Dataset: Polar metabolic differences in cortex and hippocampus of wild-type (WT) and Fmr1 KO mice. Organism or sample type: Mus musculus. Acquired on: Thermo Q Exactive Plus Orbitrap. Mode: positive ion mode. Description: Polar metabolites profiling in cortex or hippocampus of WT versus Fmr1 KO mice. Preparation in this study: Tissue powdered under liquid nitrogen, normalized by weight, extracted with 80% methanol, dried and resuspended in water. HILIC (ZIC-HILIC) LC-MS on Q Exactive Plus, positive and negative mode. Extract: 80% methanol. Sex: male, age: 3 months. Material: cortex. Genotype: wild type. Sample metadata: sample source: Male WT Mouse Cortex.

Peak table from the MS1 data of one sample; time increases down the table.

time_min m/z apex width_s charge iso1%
3.29 162.112 7.9e4 12 - -
3.29 566.550 6.6e4 40 - -
3.29 115.095 5.2e4 40 - -
3.29 314.269 4.5e4 12 - -
3.29 281.149 4.3e4 7 - -
3.29 271.143 4.2e4 14 - -
3.29 247.107 4.2e4 9 - -
3.29 82.014 4.1e4 17 - -
3.29 215.139 3.8e4 9 - -
3.32 205.064 5.2e5 23 1 13
3.32 102.055 1.4e5 45 - -
3.32 357.213 8.3e4 38 - -
3.32 198.112 7.4e4 45 - -
3.32 261.121 5.9e4 28 - -
3.32 220.133 5.7e4 26 - -
3.32 188.129 5.6e4 32 - -
3.32 252.048 4.4e4 13 - -
3.32 152.107 4.1e4 16 - -
3.32 85.051 3.5e4 29 - -
3.32 102.038 3.4e4 14 - -
3.32 216.123 3.2e4 9 - -
3.32 496.339 3.1e4 17 - -
3.34 119.086 4.6e5 22 - -
3.34 148.043 3.6e5 27 - -
3.34 193.108 2.1e5 26 - -
3.34 126.055 6.8e4 45 - -
3.34 229.118 6.1e4 20 - -
3.34 86.006 5.4e4 36 - -
3.34 118.091 3.6e4 12 - -
3.34 449.126 2.6e4 12 - -
3.36 350.171 2.1e5 114 - -
3.36 130.050 1.2e5 33 - -
3.36 115.050 1.1e5 19 - -
3.36 228.123 8.5e4 33 - -
3.36 140.011 8.2e4 39 - -
3.36 107.071 7.9e4 30 - -
3.36 286.176 6.3e4 33 - -
3.36 223.108 6.3e4 19 - -
3.36 156.077 4.0e4 26 - -
3.36 300.155 3.4e4 30 - -
3.39 193.095 6.4e4 17 - -
3.39 187.096 5.0e4 32 - -
3.39 105.070 4.4e4 23 - -
3.39 111.117 4.1e4 13 - -
3.39 213.185 4.0e4 9 - -
3.39 183.102 3.5e4 17 - -
3.39 249.184 3.2e4 25 - -
3.41 116.071 7.0e5 32 1 7
3.41 233.150 3.1e5 36 - -
3.41 369.151 1.3e5 30 - -
3.41 253.118 1.1e5 26 - -
3.41 212.084 1.0e5 14 - -
3.41 444.404 9.7e4 13 - -
3.41 226.180 4.9e4 22 - -
3.41 256.300 4.1e4 25 - -
3.41 236.073 4.0e4 13 - -
3.41 145.097 3.1e4 16 - -
3.41 423.260 2.9e4 7 - -
3.44 147.076 3.9e5 29 - -
3.44 176.038 2.2e5 30 - -
3.44 252.109 1.6e5 33 - -
3.44 244.154 1.0e5 32 - -
3.44 140.082 7.6e4 32 - -
3.44 191.164 6.5e4 38 - -
3.44 174.149 5.9e4 32 - -
3.44 295.148 5.6e4 35 - -
3.44 236.095 5.3e4 33 - -
3.44 528.513 5.0e4 23 - -
3.44 95.050 4.8e4 12 - -
3.44 255.232 4.5e4 22 - -
3.44 251.070 3.7e4 12 - -
3.44 75.056 3.4e4 20 - -
3.44 182.009 3.3e4 19 - -
3.46 160.097 7.0e4 40 - -
3.46 98.060 5.9e4 38 - -
3.46 293.106 3.5e4 15 - -
3.46 149.096 3.3e4 10 - -
3.49 113.035 1.9e5 10 - -
3.49 316.187 5.2e4 28 - -
3.51 275.095 7.1e4 42 - -
3.51 256.081 3.7e4 19 - -
3.53 294.145 3.3e5 35 - -
3.53 377.145 1.6e5 38 - -
3.53 365.207 1.0e5 59 - -
3.56 139.123 4.5e5 39 - -
3.56 435.167 1.3e5 20 - -
3.56 134.081 1.2e5 28 - -
3.56 212.085 9.7e4 30 - -
3.56 132.089 8.9e4 46 - -
3.56 106.087 7.7e4 33 - -
3.56 204.087 7.2e4 30 - -
3.56 154.123 5.6e4 35 - -
3.56 286.103 5.1e4 26 - -
3.56 118.082 4.6e4 19 - -
3.56 211.144 4.3e4 23 - -
3.56 306.111 4.1e4 28 - -
3.56 208.133 3.5e4 15 - -
3.56 942.475 3.3e4 12 - -
3.58 100.112 4.8e5 10 - -
3.58 191.085 3.5e5 7 - -
3.58 278.038 3.0e5 14 - -
3.58 143.118 2.7e5 6 - -
3.58 115.087 2.7e5 6 - -
3.58 198.128 2.5e5 6 - -
3.58 200.143 2.5e5 6 - -
3.58 131.064 2.3e5 6 - -
3.58 169.134 2.3e5 6 - -
3.58 236.028 2.1e5 6 - -
3.58 423.130 2.1e5 9 - -
3.58 280.036 1.7e5 6 - -
3.58 198.055 1.2e5 9 - -
3.58 212.087 1.1e5 17 - -
3.58 188.107 1.1e5 13 - -
3.58 209.107 7.6e4 33 - -
3.58 150.077 6.9e4 36 - -
3.58 213.138 6.9e4 33 - -
3.58 187.144 6.2e4 16 - -
3.58 437.164 5.3e4 14 - -
3.58 180.138 4.9e4 30 - -
3.58 261.164 4.5e4 14 - -
3.58 920.995 4.2e4 25 - -
3.58 281.149 3.7e4 14 - -
3.61 120.056 4.9e4 19 - -
3.61 176.093 4.8e4 28 - -
3.61 663.452 4.7e4 25 - -
3.61 196.133 4.3e4 33 - -
3.63 284.197 2.1e5 143 1 21
3.63 232.167 8.4e4 39 - -
3.63 99.044 7.0e4 40 - -
3.63 273.045 5.3e4 19 - -
3.63 261.145 4.3e4 16 - -
3.63 155.107 3.6e4 25 - -
3.65 232.040 1.7e5 10 - -
3.65 154.061 1.4e5 28 - -
3.65 338.341 7.9e4 43 - -
3.65 339.264 5.5e4 30 - -
3.65 217.107 5.3e4 26 - -
3.65 215.139 5.0e4 10 - -
3.65 222.112 4.5e4 10 - -
3.65 212.164 3.8e4 26 - -
3.65 242.175 3.7e4 14 - -
3.65 73.026 2.8e4 12 - -
3.68 113.035 4.1e5 23 - -
3.68 234.133 2.6e5 42 - -
3.68 121.029 9.5e4 42 - -
3.68 400.244 7.7e4 46 - -
3.68 153.139 6.8e4 22 - -
3.68 76.076 4.1e4 28 - -
3.68 136.112 4.0e4 29 - -
3.68 143.090 4.0e4 12 - -
3.68 123.117 3.2e4 16 - -
3.70 156.158 1.7e5 9 - -
3.70 105.954 1.5e5 7 - -
3.70 229.236 5.3e4 26 - -
3.70 355.136 4.6e4 7 - -
3.70 210.029 3.3e4 9 - -
3.73 85.029 1.3e5 32 - -
3.73 131.118 1.0e5 40 - -
3.73 81.034 9.6e4 19 - -
3.73 183.095 9.2e4 17 - -
3.73 229.170 7.6e4 17 - -
3.73 141.102 7.1e4 17 - -
3.73 126.091 6.7e4 45 - -
3.73 137.025 6.4e4 29 - -
3.73 117.055 6.3e4 22 - -
3.73 199.169 6.3e4 33 - -
3.73 128.143 6.2e4 35 - -
3.73 146.027 6.1e4 38 - -
3.73 371.192 6.1e4 32 - -
3.73 140.071 5.6e4 39 - -
3.73 155.081 4.4e4 12 - -
3.75 121.040 3.9e5 29 - -
3.75 142.086 3.5e5 30 - -
3.75 232.142 9.4e4 30 - -
3.78 268.153 1.8e5 10 - -
3.78 144.927 6.7e4 25 - -
3.78 122.071 6.6e4 32 - -
3.78 314.268 4.5e4 17 - -
3.78 278.247 4.4e4 17 - -
3.80 240.102 2.0e5 29 - -
3.80 268.072 1.4e5 9 - -
3.80 230.248 1.2e5 32 - -
3.80 277.199 8.8e4 43 - -
3.80 269.090 8.4e4 14 - -
3.80 163.075 7.4e4 39 - -
3.80 120.089 6.5e4 43 - -
3.82 92.037 5.5e5 349 - -
3.82 151.061 2.8e5 30 - -
3.82 101.116 6.1e4 45 - -
3.85 227.103 9.5e4 29 - -
3.85 215.103 7.0e4 39 - -
3.85 215.094 6.6e4 42 - -
3.87 119.086 4.6e5 37 - -
3.87 132.102 1.1e5 56 - -
3.87 241.179 7.4e4 29 - -
3.87 124.039 7.3e4 29 - -
3.87 134.060 7.0e4 23 - -
3.87 186.124 4.4e4 23 - -
3.90 259.166 1.4e5 17 - -
3.90 368.425 1.3e5 19 - -
3.90 172.170 1.3e5 12 - -
3.90 173.081 9.5e4 32 - -
3.90 284.961 9.4e4 58 - -
3.90 461.253 6.0e4 39 - -
3.90 234.185 5.8e4 42 - -
3.92 73.077 4.8e5 10 - -
3.92 97.076 4.3e5 10 - -
3.92 268.145 2.2e5 12 - -
3.92 144.138 1.2e5 20 - -
3.92 118.123 9.4e4 19 - -
3.92 136.055 9.4e4 10 - -
3.92 113.071 8.7e4 30 - -
3.92 142.123 8.2e4 23 - -
3.94 371.081 2.3e5 46 - -
3.94 125.107 2.2e5 9 - -
3.94 312.130 1.9e5 26 - -
3.94 180.088 1.4e5 20 - -
3.94 204.123 1.4e5 7 - -
3.94 120.102 1.3e5 13 - -
3.97 264.268 7.1e5 11 - -
3.97 200.143 6.0e5 6 - -
3.97 115.087 5.9e5 6 - -
3.97 198.128 5.4e5 9 - -
3.97 548.540 5.1e5 9 - -
3.97 143.118 4.9e5 6 - -
3.97 444.404 4.7e5 9 - -
3.97 168.069 4.4e5 9 - -
3.97 409.271 4.0e5 7 - -
3.97 200.201 3.4e5 9 - -
3.97 169.134 3.2e5 7 - -
3.97 129.048 2.9e5 9 - -
3.97 101.108 2.7e5 7 - -
3.97 129.139 2.6e5 7 - -
3.97 94.066 2.6e5 17 - -
3.97 112.087 2.3e5 10 - -
3.97 85.076 2.1e5 19 - -
3.97 89.071 1.9e5 10 - -
3.97 144.102 1.8e5 10 - -
3.97 169.061 1.6e5 40 - -
3.97 417.376 1.5e5 7 - -
3.97 122.060 1.4e5 10 - -
3.97 127.123 1.4e5 7 - -
3.97 151.058 1.2e5 22 - -
3.97 147.065 1.2e5 22 - -
3.97 233.151 1.0e5 13 - -
3.97 167.082 7.9e4 38 - -
3.97 128.107 7.7e4 51 - -
3.97 130.123 7.0e4 37 - -
3.99 72.081 3.1e5 65 - -
3.99 269.121 2.0e5 20 - -
3.99 98.072 1.9e5 10 - -
3.99 99.092 1.7e5 23 - -
3.99 87.092 1.6e5 10 - -
3.99 95.086 7.0e4 59 - -
4.01 268.067 2.3e5 10 - -
4.04 136.067 2.0e5 13 - -
4.04 269.088 5.9e4 22 - -
4.06 213.094 1.0e5 29 - -
4.06 109.051 1.0e5 37 - -
4.06 146.081 6.2e4 13 - -
4.09 480.195 5.4e5 34 - -
4.09 72.081 4.2e5 27 - -
4.09 268.063 3.0e5 9 - -
4.09 481.187 1.1e5 16 - -
4.09 73.027 7.5e4 24 - -
4.11 150.112 1.7e5 27 - -
4.11 81.070 5.9e4 26 - -
4.13 290.086 2.7e5 19 - -
4.13 189.123 2.6e5 74 - -
4.13 136.067 2.6e5 4 - -
4.13 542.189 1.2e5 27 - -
4.13 144.927 8.5e4 40 - -
4.16 357.213 1.3e5 27 - -
4.16 178.072 1.0e5 36 - -
4.18 268.080 5.8e5 29 - -
4.18 271.598 4.3e5 23 - -
4.18 293.104 2.5e5 34 - -
4.18 355.136 1.4e5 10 - -
4.18 137.068 1.0e5 36 - -
4.21 119.035 7.0e5 34 - -
4.21 139.050 2.6e5 7 - -
4.21 324.083 1.7e5 19 - -
4.21 121.029 9.1e4 20 - -
4.21 117.102 8.5e4 14 - -
4.21 115.095 6.9e4 14 - -
4.23 260.160 5.5e5 26 - -
4.23 268.062 4.5e5 7 - -
4.23 543.186 3.5e5 24 - -
4.23 136.055 1.7e5 22 - -
4.23 363.177 1.6e5 29 - -
4.23 128.954 1.3e5 50 - -
4.23 107.071 6.9e4 33 - -
4.25 119.086 4.9e5 14 - -
4.25 268.072 3.8e5 13 - -
4.25 495.200 3.1e5 24 - -
4.25 212.091 1.7e5 9 - -
4.25 136.076 1.2e5 39 - -
4.25 286.958 1.0e5 30 - -
4.25 73.028 7.5e4 13 - -
4.28 170.081 1.9e5 39 - -
4.28 268.067 1.9e5 14 - -
4.30 200.201 7.0e5 6 - -
4.30 416.373 6.6e5 35 - -
4.30 112.051 6.4e5 22 - -
4.30 115.087 6.1e5 6 - -
4.30 160.133 5.5e5 17 - -
4.30 141.139 4.9e5 6 - -
4.30 94.066 4.7e5 9 - -
4.30 125.107 4.6e5 9 - -
4.30 202.180 4.5e5 13 - -
4.30 157.170 4.1e5 36 - -
4.30 219.134 4.1e5 32 - -
4.30 98.072 4.1e5 7 - -
4.30 198.128 4.0e5 9 - -
4.30 124.087 3.5e5 7 - -
4.30 239.149 3.4e5 6 - -
4.30 152.071 3.3e5 7 - -
4.30 114.128 3.2e5 14 - -
4.30 129.139 3.2e5 7 - -
4.30 156.042 3.1e5 9 - -
4.30 268.153 2.4e5 10 - -
4.30 110.072 2.2e5 13 - -
4.30 124.076 2.1e5 13 - -
4.30 151.087 1.7e5 11 - -
4.30 213.160 1.3e5 17 - -
4.30 365.207 1.2e5 63 - -
4.30 274.165 1.2e5 37 - -
4.30 284.961 1.1e5 43 - -
4.30 227.102 9.8e4 22 - -
4.30 232.169 9.2e4 17 - -
4.30 241.179 8.6e4 39 - -
4.30 297.243 8.5e4 10 - -
4.30 222.116 8.4e4 10 - -
4.33 172.097 2.1e5 20 - -
4.33 218.134 1.6e5 16 - -
4.33 257.113 1.6e5 36 - -
4.33 119.049 1.5e5 33 - -
4.37 128.071 1.5e5 14 - -
4.37 116.107 1.2e5 93 - -
4.37 494.204 1.1e5 14 - -
4.37 147.065 7.6e4 22 - -
4.37 175.131 7.4e4 26 - -
4.37 178.035 7.3e4 27 - -
4.37 196.133 6.6e4 26 - -
4.40 310.176 9.6e4 36 - -
4.40 148.043 8.8e4 29 - -
4.40 192.986 7.1e4 9 - -
4.40 138.062 6.9e4 14 - -
4.40 134.118 6.6e4 12 - -
4.42 88.022 6.4e5 408 - -
4.42 162.112 2.4e5 33 - -
4.42 220.127 2.4e5 29 - -
4.42 230.138 1.5e5 37 - -
4.42 157.097 1.1e5 27 - -
4.42 117.102 1.0e5 76 - -
4.42 245.118 8.0e4 22 - -
4.42 213.123 7.5e4 37 - -
4.42 220.086 6.7e4 14 - -
4.45 126.066 5.4e5 22 - -
4.45 191.048 4.7e5 19 1 10
4.45 134.027 2.9e5 19 - -
4.45 417.376 1.0e5 76 - -
4.45 114.062 9.4e4 9 - -
4.45 174.112 9.4e4 33 - -
4.45 136.045 7.5e4 17 - -
4.45 82.014 6.6e4 29 - -
4.45 286.237 6.6e4 29 - -
4.45 172.146 4.9e4 9 - -
4.47 100.112 6.1e5 53 - -
4.47 136.057 2.7e5 13 - -
4.47 136.067 2.6e5 13 - -
4.47 203.111 2.3e5 32 - -
4.47 324.091 2.0e5 32 - -
4.47 99.056 8.7e4 13 - -
4.47 312.191 7.9e4 12 - -
4.47 140.054 7.5e4 13 - -
4.47 136.113 6.3e4 13 - -
4.49 220.129 3.2e5 24 - -
4.49 176.038 1.8e5 30 - -
4.49 221.116 1.6e5 40 - -
4.49 220.103 1.1e5 29 - -
4.49 428.275 1.0e5 67 - -
4.49 919.490 1.0e5 36 - -
4.49 383.217 9.0e4 36 - -
4.49 199.169 7.8e4 13 - -
4.49 347.149 6.1e4 9 - -
4.49 355.172 6.1e4 12 - -
4.49 179.120 5.8e4 17 - -
4.49 239.981 5.0e4 12 - -
4.52 271.092 2.1e5 17 - -
4.52 85.029 1.5e5 24 - -
4.52 89.060 7.7e4 10 - -
4.52 298.096 7.6e4 12 - -
4.52 160.097 7.5e4 26 - -
4.52 140.107 5.8e4 27 - -
4.52 291.172 5.3e4 12 - -
4.52 273.051 5.2e4 7 - -
4.52 115.095 4.9e4 19 - -
4.54 90.055 5.7e5 37 - -
4.54 246.114 3.3e5 23 - -
